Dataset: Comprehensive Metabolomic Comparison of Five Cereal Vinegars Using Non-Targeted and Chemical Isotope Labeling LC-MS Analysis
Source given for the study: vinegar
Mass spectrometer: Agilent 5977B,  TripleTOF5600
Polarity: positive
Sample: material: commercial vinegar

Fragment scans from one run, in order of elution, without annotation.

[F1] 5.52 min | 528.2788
86.096(0.02),
130.066(0.06),
143.073(0.04),
144.083(0.03),
146.060(0.03),
154.063(0.05),
158.096(0.46),
168.081(0.13),
169.094(0.03),
170.074(0.02),
188.072(0.18),
214.085(0.31),
231.113(1.00),
232.113(0.03),
267.130(0.02),
282.187(0.02),
299.120(0.02),
395.186(0.03),
484.239(0.03),
492.138(0.03),
510.167(0.04),
510.215(0.05),
528.271(0.04)

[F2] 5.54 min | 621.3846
116.072(0.06),
130.063(0.03),
131.065(0.03),
146.059(0.05),
158.097(0.49),
159.103(0.11),
164.076(0.03),
168.079(0.03),
168.092(0.07),
183.119(0.02),
188.069(0.14),
189.062(0.04),
203.084(0.03),
214.087(0.26),
215.087(0.11),
231.113(1.00),
232.110(0.06),
232.120(0.22),
243.114(0.05),
261.189(0.06),
270.068(0.02),
299.100(0.04),
355.049(0.04),
355.255(0.06),
391.149(0.04),
391.173(0.06),
506.231(0.03),
529.150(0.07),
559.195(0.07)

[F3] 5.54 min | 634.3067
56.054(0.05),
74.059(0.08),
130.084(0.08),
158.095(0.42),
168.083(0.08),
181.129(0.04),
188.072(0.09),
196.074(0.02),
214.073(0.11),
214.088(0.32),
231.067(0.02),
231.110(1.00),
232.122(0.05),
233.117(0.18),
249.100(0.50),
257.150(0.17),
261.165(0.07),
284.148(0.10),
295.135(0.03),
330.150(0.06),
342.070(0.03),
382.216(0.09),
386.180(0.42),
404.181(0.05),
404.200(0.20),
414.216(0.09),
616.268(0.11)

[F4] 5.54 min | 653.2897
120.082(0.11),
130.048(0.23),
143.072(0.06),
147.077(0.28),
155.082(0.04),
158.098(0.33),
162.093(0.18),
168.076(0.04),
183.113(0.07),
188.072(0.05),
199.071(0.10),
213.123(0.13),
214.082(0.21),
216.099(0.07),
217.086(0.26),
229.150(0.11),
231.110(0.61),
232.118(0.17),
234.107(1.00),
259.113(0.05),
261.176(0.04),
263.142(0.20),
276.132(0.06),
277.119(0.09),
328.220(0.07),
337.143(0.09),
363.176(0.08),
388.161(0.15),
405.177(0.83),
423.072(0.15),
423.184(0.67),
423.207(0.08),
423.228(0.10),
465.214(0.07),
635.288(0.07),
653.289(0.34)

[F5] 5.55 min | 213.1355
113.039(0.06),
139.042(0.02),
140.048(0.78),
165.046(0.02),
166.051(0.08),
167.060(1.00),
185.070(0.06),
195.056(0.12)

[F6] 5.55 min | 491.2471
70.067(0.03),
116.067(0.04),
130.065(0.08),
132.101(0.03),
136.076(0.08),
143.070(0.06),
143.078(0.05),
144.090(0.04),
146.062(0.04),
148.099(0.03),
154.070(0.06),
156.089(0.02),
158.096(0.58),
167.077(0.04),
168.081(0.21),
185.104(0.07),
188.070(0.23),
195.074(0.03),
214.087(0.30),
217.018(0.02),
231.113(1.00),
245.128(0.03),
261.128(0.02),
261.182(0.05),
299.118(0.02),
376.146(0.04),
473.156(0.02),
491.254(0.11)

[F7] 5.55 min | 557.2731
70.067(0.03),
130.065(0.04),
142.066(0.03),
143.072(0.05),
144.077(0.06),
146.059(0.05),
154.064(0.03),
158.095(0.53),
159.100(0.20),
168.074(0.02),
168.084(0.04),
183.109(0.03),
188.069(0.27),
189.074(0.09),
189.085(0.04),
197.081(0.03),
214.084(0.25),
215.090(0.19),
231.112(1.00),
232.113(0.58),
265.084(0.05),
279.138(0.03),
297.135(0.06),
387.136(0.03),
557.271(0.07)

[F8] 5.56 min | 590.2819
72.083(0.07),
130.051(0.04),
143.077(0.13),
148.059(0.07),
156.100(0.04),
158.097(0.23),
168.080(0.11),
185.118(0.05),
185.174(0.06),
188.072(0.15),
205.082(0.18),
213.120(0.11),
213.126(0.08),
214.080(0.07),
214.091(0.13),
231.112(1.00),
232.111(0.05),
250.999(0.06),
251.125(0.04),
263.132(0.06),
263.150(0.03),
278.045(0.06),
342.081(0.02),
342.175(0.02),
360.071(0.13),
360.102(0.09),
360.190(0.20),
572.251(0.17)

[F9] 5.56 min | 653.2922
130.054(0.14),
147.074(0.23),
147.086(0.10),
158.094(0.11),
158.103(0.06),
159.107(0.06),
162.096(0.04),
164.071(0.04),
168.074(0.08),
170.045(0.25),
173.093(0.09),
181.089(0.09),
183.109(0.03),
188.066(0.04),
199.080(0.09),
213.122(0.29),
214.088(0.21),
217.078(0.25),
231.101(0.19),
231.114(0.72),
234.105(0.83),
261.174(0.05),
263.141(0.13),
277.111(0.08),
388.145(0.37),
393.223(0.10),
405.174(1.00),
423.179(0.50),
423.203(0.30),
425.283(0.07),
563.215(0.12)

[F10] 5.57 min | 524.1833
158.098(0.14),
198.069(0.04),
214.075(0.03),
229.156(0.03),
231.110(0.24),
232.111(0.11),
264.085(0.07),
264.153(0.07),
275.070(0.07),
289.089(0.07),
291.097(0.08),
292.077(0.11),
294.104(0.04),
307.081(0.07),
307.103(0.13),
311.136(0.06),
321.091(0.08),
323.129(0.06),
353.106(0.12),
368.121(0.18),
371.138(0.18),
383.146(1.00),
401.158(0.26),
524.176(0.06)

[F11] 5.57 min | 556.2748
116.068(0.03),
130.063(0.10),
143.072(0.06),
144.082(0.02),
146.058(0.04),
154.056(0.03),
156.077(0.02),
158.096(0.48),
159.092(0.03),
167.069(0.03),
168.081(0.09),
187.121(0.02),
188.068(0.17),
214.084(0.37),
229.156(0.03),
231.111(1.00),
244.130(0.06),
245.129(0.05),
326.170(0.06)

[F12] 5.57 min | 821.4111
209.084(0.11),
231.117(0.19),
239.121(0.14),
240.091(0.06),
240.101(0.06),
242.143(0.02),
244.128(0.08),
257.126(0.05),
294.183(0.04),
351.135(0.05),
367.168(0.10),
368.148(0.12),
372.199(0.05),
403.168(0.05),
421.234(0.08),
423.261(0.03),
450.238(0.34),
467.257(0.32),
490.221(0.23),
500.263(0.06),
561.288(0.14),
578.267(0.19),
578.291(0.39),
689.303(0.14),
706.342(1.00),
706.372(0.58),
804.369(0.11),
821.409(0.52)

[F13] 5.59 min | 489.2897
70.068(0.15),
86.099(0.05),
136.078(0.03),
144.094(0.09),
158.097(0.16),
178.045(0.02),
183.154(0.02),
187.104(0.05),
213.114(0.03),
213.127(0.13),
214.086(0.07),
229.151(1.00),
231.111(0.22),
258.088(0.03),
373.138(0.05)

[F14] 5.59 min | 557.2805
70.066(0.04),
130.068(0.11),
132.077(0.02),
143.070(0.02),
144.078(0.09),
146.057(0.06),
154.063(0.03),
155.067(0.03),
156.074(0.02),
158.094(0.57),
159.102(0.25),
168.079(0.10),
169.084(0.10),
185.107(0.06),
187.118(0.04),
188.071(0.16),
189.064(0.10),
214.085(0.20),
215.088(0.23),
229.156(0.05),
231.114(1.00),
232.113(0.72),
263.142(0.04),
297.137(0.08),
327.079(0.06),
539.132(0.06),
539.162(0.09),
557.286(0.09)

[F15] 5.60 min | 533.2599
70.068(0.02),
84.082(0.02),
86.098(0.05),
128.110(0.03),
143.073(0.08),
148.057(0.10),
158.097(0.47),
164.074(0.02),
168.079(0.11),
188.066(0.17),
196.074(0.04),
199.134(0.04),
214.087(0.36),
231.114(1.00),
261.135(0.04),
273.073(0.03),
273.131(0.03),
283.129(0.03),
303.139(0.04),
376.180(0.06),
412.096(0.04),
497.153(0.06),
515.233(0.04)

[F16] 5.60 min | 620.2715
70.065(0.04),
116.071(0.04),
130.066(0.05),
136.073(0.07),
143.073(0.05),
144.079(0.02),
146.058(0.05),
154.063(0.03),
156.077(0.02),
157.090(0.03),
158.095(0.41),
168.080(0.10),
185.116(0.02),
188.062(0.04),
188.072(0.20),
211.135(0.03),
214.083(0.31),
229.150(0.02),
231.111(1.00),
247.105(0.04),
263.137(0.07),
390.164(0.11),
390.186(0.06),
620.273(0.03)

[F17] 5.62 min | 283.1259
55.054(0.02),
56.971(0.14),
69.036(0.08),
72.082(0.05),
112.110(0.10),
115.051(0.26),
122.057(0.03),
123.050(0.14),
130.995(0.07),
133.068(0.07),
134.101(0.11),
135.097(0.18),
140.106(0.04),
147.055(0.07),
152.028(0.15),
154.080(0.08),
168.059(0.08),
170.044(1.00),
184.065(0.13),
185.126(0.34),
198.130(0.17),
207.016(0.04),
223.073(0.14),
237.101(0.19),
239.104(0.19),
265.105(0.15),
283.124(0.90)

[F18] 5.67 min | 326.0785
55.059(0.06),
56.054(0.04),
70.067(0.88),
70.959(0.03),
72.083(0.35),
84.046(0.42),
97.969(0.05),
112.975(0.05),
116.071(1.00),
124.085(0.03),
125.959(0.05),
127.981(0.05),
138.091(0.15),
140.013(0.05),
142.993(0.04),
153.994(0.04),
154.994(0.05),
155.120(0.14),
155.976(0.03),
168.014(0.03),
169.002(0.04),
182.982(0.06),
183.113(0.91),
191.059(0.08),
194.023(0.04),
194.990(0.03),
196.039(0.03),
196.995(0.06),
211.105(0.06),
237.032(0.06),
239.035(0.04),
241.064(0.65),
257.056(0.07),
271.030(0.03),
280.086(0.03),
285.053(0.24)

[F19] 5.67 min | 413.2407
70.061(0.05),
70.069(0.17),
86.096(0.24),
99.052(0.27),
99.059(0.06),
127.053(0.44),
130.998(0.03),
136.932(0.14),
140.105(0.14),
142.054(0.14),
144.104(0.28),
154.024(0.11),
160.134(0.15),
165.071(0.04),
166.993(0.07),
173.047(0.04),
175.091(0.08),
183.098(0.04),
183.109(0.12),
183.122(0.12),
185.125(1.00),
201.111(0.04),
211.110(0.25),
213.120(0.38),
228.980(0.37),
229.119(0.66),
229.148(0.18),
229.163(0.13),
259.046(0.14),
301.133(0.20),
307.132(0.15),
351.162(0.22),
395.139(0.06),
396.172(0.17)

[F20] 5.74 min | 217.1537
53.042(0.06),
55.057(0.18),
57.057(0.03),
69.069(0.03),
72.082(1.00),
83.048(0.03),
95.014(0.03),
117.061(0.03),
141.072(0.05),
143.067(0.02),
143.113(0.03),
144.074(0.06),
146.117(0.36),
155.072(0.03),
155.081(0.03),
161.093(0.02)

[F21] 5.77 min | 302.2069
55.059(0.11),
69.073(0.08),
72.083(1.00),
84.041(0.04),
86.098(0.66),
100.073(0.03),
117.066(0.03),
118.090(0.04),
120.083(0.02),
128.103(0.02),
132.102(0.13),
143.119(0.93),
147.083(0.02),
156.080(0.02),
157.132(0.13),
160.059(0.03),
167.073(0.06),
171.115(0.21),
181.076(0.03),
185.118(0.05),
185.128(0.08),
185.161(0.03),
187.065(0.05),
188.056(0.07),
188.068(0.14),
189.126(0.11),
202.097(0.03),
211.077(0.03),
231.162(0.03),
256.131(0.03),
271.098(0.02),
284.157(0.03),
286.105(0.09)

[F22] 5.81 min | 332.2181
55.058(0.04),
56.053(0.05),
72.083(0.18),
74.062(0.08),
84.046(0.05),
86.099(0.04),
101.073(0.10),
110.100(0.03),
128.106(0.18),
129.102(0.05),
132.105(0.03),
159.084(0.03),
173.128(1.00),
197.128(0.02),
201.123(0.20),
231.168(0.04),
243.114(0.02)

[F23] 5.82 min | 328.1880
69.073(0.03),
70.067(0.67),
72.083(0.07),
86.098(0.14),
116.072(0.10),
169.131(0.04),
183.150(0.07),
185.164(0.04),
211.142(0.07),
215.140(1.00)

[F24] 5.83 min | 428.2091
55.058(0.04),
70.067(0.05),
72.083(0.33),
116.072(0.11),
124.075(0.04),
127.087(0.05),
141.102(0.07),
152.071(0.04),
169.096(0.24),
180.072(0.04),
183.079(0.03),
186.121(0.19),
188.125(0.03),
197.093(0.20),
200.101(0.05),
214.118(1.00),
215.139(0.15),
268.167(0.12),
285.197(0.03),
295.128(0.03),
313.188(0.29),
411.227(0.04)

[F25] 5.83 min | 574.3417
72.087(0.09),
74.059(0.05),
101.071(0.03),
128.108(0.12),
129.104(0.02),
149.025(0.04),
173.129(0.96),
177.052(0.04),
195.116(0.03),
201.125(1.00),
229.098(0.06),
243.132(0.15),
243.149(0.07),
330.090(0.08),
332.020(0.06),
332.097(0.04),
332.106(0.11),
332.142(0.04),
332.178(0.04),
332.220(0.80),
502.159(0.12),
556.115(0.05),
556.231(0.05)

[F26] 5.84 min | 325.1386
70.067(0.15),
91.059(0.35),
147.090(0.29),
149.109(0.22),
169.060(0.24),
191.074(0.17),
191.084(1.00),
192.042(0.08),
279.142(0.30)

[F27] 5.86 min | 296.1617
53.043(0.06),
56.054(0.06),
68.052(0.05),
70.070(0.13),
84.084(0.12),
110.080(0.08),
134.096(1.00),
149.030(0.17),
153.133(0.10),
157.077(0.10),
161.108(0.75),
162.061(0.05),
162.091(0.20),
163.058(0.05),
187.128(0.04),
197.128(0.42),
210.068(0.06),
225.123(0.59),
232.140(0.12),
232.148(0.26),
236.079(0.03),
236.131(0.03),
250.095(0.06),
250.110(0.12),
250.124(0.03),
260.139(0.10),
278.128(0.20),
278.159(0.30),
296.162(0.15)

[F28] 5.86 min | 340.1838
69.074(0.07),
72.086(0.07),
108.044(0.06),
128.036(0.13),
130.050(0.13),
135.086(0.10),
157.067(0.07),
190.089(0.12),
196.066(0.04),
209.063(0.21),
211.094(0.32),
241.115(0.96),
250.083(0.05),
296.152(0.10),
312.166(0.10),
340.181(1.00)

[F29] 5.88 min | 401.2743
55.057(0.06),
70.068(0.29),
72.083(0.54),
82.067(0.05),
86.098(0.37),
114.090(0.12),
116.069(0.35),
144.090(0.05),
145.020(0.05),
155.086(0.05),
159.112(1.00),
177.053(0.14),
181.136(0.07),
185.160(0.31),
185.173(0.13),
187.107(0.57),
189.114(0.06),
189.123(0.30),
200.122(0.06),
213.142(0.06),
213.164(0.18),
215.139(0.36),
233.023(0.06),
240.171(0.13),
258.170(0.07),
267.075(0.10),
268.180(0.16),
281.094(0.12),
283.083(0.05),
286.167(0.14),
286.185(0.45),
288.195(0.19),
309.112(0.12),
311.095(0.05),
357.114(0.05),
383.203(0.13)

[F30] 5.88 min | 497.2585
120.084(0.03),
130.093(0.05),
181.134(0.38),
209.129(0.20),
243.159(0.14),
255.131(1.00),
300.150(0.03),
338.105(0.05),
363.115(0.06),
400.162(0.09),
479.156(0.13),
479.237(0.19)

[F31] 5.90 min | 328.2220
70.067(0.60),
72.082(0.04),
86.097(0.13),
116.069(0.05),
169.132(0.04),
183.148(0.08),
185.160(0.03),
211.142(0.07),
215.137(1.00)

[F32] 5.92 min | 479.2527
60.049(0.02),
70.064(0.07),
74.026(0.07),
75.028(0.04),
86.097(0.26),
120.078(0.07),
128.103(0.07),
131.046(0.05),
136.076(0.13),
138.097(0.03),
142.126(0.05),
144.081(0.04),
166.052(0.82),
173.131(0.85),
201.126(0.22),
213.160(0.09),
215.112(0.07),
215.144(0.37),
245.111(0.19),
275.108(0.02),
277.125(0.02),
279.137(1.00),
310.183(0.22),
314.203(0.11),
314.223(0.08),
364.149(0.11),
433.118(0.22),
461.189(0.26),
461.206(0.05),
479.250(0.62)

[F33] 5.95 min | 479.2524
70.068(0.08),
86.094(0.45),
103.058(0.03),
116.065(0.12),
120.085(0.08),
128.101(0.08),
128.108(0.04),
130.045(0.17),
136.080(0.07),
148.059(0.12),
149.033(0.12),
166.054(0.66),
173.127(0.52),
180.104(0.10),
201.124(0.44),
203.105(0.07),
213.124(0.11),
228.996(0.15),
245.117(0.55),
249.149(0.08),
279.132(1.00),
304.116(0.04),
314.207(0.31),
332.165(0.18),
433.125(0.05),
461.175(0.32),
461.203(0.32)

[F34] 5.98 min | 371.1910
73.048(0.30),
84.045(0.06),
86.097(0.04),
101.059(0.04),
111.046(0.03),
129.055(0.05),
133.018(0.04),
147.068(0.11),
149.044(0.06),
178.963(0.07),
179.001(0.03),
190.999(0.06),
192.986(0.06),
195.070(0.03),
197.130(0.03),
203.003(0.03),
205.023(0.04),
206.993(0.05),
207.031(0.06),
212.112(0.03),
222.936(0.10),
225.124(0.03),
239.097(0.03),
240.094(0.03),
243.134(0.04),
248.989(0.16),
250.966(0.40),
265.019(0.12),
265.033(0.09),
266.997(1.00),
268.987(0.03),
281.054(0.23),
282.154(0.04),
353.082(0.03),
353.137(0.04),
355.072(0.32)

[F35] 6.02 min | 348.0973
60.048(0.19),
79.061(0.15),
84.045(0.15),
86.101(0.31),
133.047(0.09),
136.063(0.29),
138.051(0.19),
152.035(0.20),
154.060(0.41),
156.085(0.41),
163.091(0.21),
168.068(0.43),
170.058(0.43),
171.077(0.22),
173.099(0.11),
181.094(0.33),
205.090(0.12),
244.046(0.51),
251.102(0.91),
266.120(0.40),
302.090(1.00),
302.117(0.43),
302.144(0.14),
330.112(0.45),
330.157(0.30),
330.191(0.22)

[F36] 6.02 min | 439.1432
110.064(0.03),
131.004(0.10),
136.045(0.05),
150.973(0.03),
150.984(0.03),
156.080(0.05),
177.010(0.07),
209.139(0.02),
220.009(0.08),
237.133(0.09),
301.088(1.00),
319.083(0.02),
347.077(0.05),
347.094(0.38),
354.079(0.03),
393.144(0.08),
393.192(0.03),
421.184(0.13),
439.147(0.18)

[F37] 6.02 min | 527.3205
107.054(0.10),
136.076(0.55),
137.083(0.23),
171.160(0.26),
215.143(0.44),
235.140(0.38),
263.137(1.00),
263.156(0.32),
264.124(0.32),
264.144(0.32),
265.147(0.24),
283.099(0.12),
283.148(0.08),
295.131(0.34),
296.120(0.09),
308.117(0.26),
463.137(0.11),
483.237(0.16),
509.196(0.11)

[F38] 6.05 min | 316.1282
55.056(0.04),
59.051(0.04),
72.082(0.22),
79.057(0.04),
81.032(0.05),
136.074(0.06),
139.059(0.08),
141.070(0.10),
141.104(0.06),
143.088(0.11),
145.082(0.04),
152.046(0.09),
155.087(0.06),
156.080(0.26),
159.100(0.06),
166.065(0.33),
167.070(0.24),
168.077(0.22),
184.076(1.00),
185.082(0.87),
187.081(0.05),
196.079(0.08),
212.095(0.05),
216.103(0.53),
224.110(0.07),
225.110(0.09),
226.122(0.13),
242.076(0.14),
242.087(0.08),
242.113(0.05),
270.119(0.04),
281.149(0.04),
284.126(0.07),
284.140(0.09),
285.134(0.63),
298.169(0.08)

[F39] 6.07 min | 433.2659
60.045(0.09),
69.075(0.08),
72.084(0.04),
86.099(0.66),
110.057(0.03),
128.107(0.16),
144.107(0.04),
157.057(0.02),
171.042(0.04),
173.126(1.00),
190.081(0.02),
199.188(0.05),
201.124(0.40),
215.140(0.12),
223.144(0.05),
233.150(0.44),
245.093(0.03),
245.195(0.20),
269.181(0.08),
314.205(0.27),
334.162(0.06),
369.141(0.09),
415.163(0.07),
415.222(0.28),
416.150(0.07)

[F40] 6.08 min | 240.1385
56.945(0.04),
70.066(0.04),
72.939(0.04),
73.028(0.04),
91.044(0.03),
127.056(0.04),
141.070(0.25),
156.076(0.06),
167.078(0.09),
168.084(0.04),
179.072(0.03),
194.097(0.05),
196.071(0.03),
196.088(0.04),
196.112(1.00),
197.087(0.05),
198.123(0.05),
206.100(0.16),
207.095(0.11),
207.106(0.20),
222.085(0.05),
223.101(0.07),
224.105(0.81),
225.112(0.26)
